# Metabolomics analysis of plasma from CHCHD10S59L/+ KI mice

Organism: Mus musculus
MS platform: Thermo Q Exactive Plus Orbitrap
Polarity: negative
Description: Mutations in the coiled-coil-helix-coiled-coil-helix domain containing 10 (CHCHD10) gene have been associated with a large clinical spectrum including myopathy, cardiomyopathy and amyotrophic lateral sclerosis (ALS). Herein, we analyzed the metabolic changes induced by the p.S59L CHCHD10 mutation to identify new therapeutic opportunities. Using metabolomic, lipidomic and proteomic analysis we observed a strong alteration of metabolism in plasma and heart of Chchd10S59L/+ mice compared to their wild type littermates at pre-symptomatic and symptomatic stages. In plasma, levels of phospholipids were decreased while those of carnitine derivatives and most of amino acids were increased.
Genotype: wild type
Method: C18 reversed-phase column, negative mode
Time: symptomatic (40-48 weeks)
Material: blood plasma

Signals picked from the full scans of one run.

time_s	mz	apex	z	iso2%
802	506.334	4.6e5	1	-
803	830.265	2.0e5	-	-
803	256.156	7.6e5	-	-
803	480.310	3.4e5	1	-
803	118.926	3.2e5	-	-
803	387.157	2.9e5	1	-
803	303.233	2.5e5	-	-
803	701.310	7.6e5	-	-
803	762.278	4.3e5	1	-
803	530.303	3.1e5	-	-
803	224.185	2.1e5	-	-
804	768.294	7.0e5	-	-
805	117.918	9.7e5	-	-
805	769.298	2.7e5	-	-
806	117.918	1.1e6	-	-
806	738.422	6.9e5	1	16
806	836.282	2.5e5	-	-
806	327.255	8.5e5	1	-
806	173.925	4.5e5	-	-
807	339.216	7.4e5	1	-
807	499.294	3.0e5	-	-
807	423.276	2.4e5	1	-
807	545.276	4.9e5	1	-
807	452.279	7.6e5	1	-
807	145.923	2.3e5	-	-
808	429.286	1.2e6	1	-
808	552.332	9.5e5	1	6
808	590.347	9.3e5	-	-
808	498.290	9.0e5	-	-
808	295.228	3.9e5	1	-
808	421.297	6.3e5	1	-
808	117.918	1.2e6	-	-
809	372.902	2.0e5	-	-
810	442.257	3.3e5	-	-
810	304.914	2.7e5	-	-
810	378.919	1.1e6	-	-
810	384.936	8.3e5	1	-
810	175.959	3.2e5	-	-
810	164.926	2.6e5	-	-
810	184.915	2.6e5	-	-
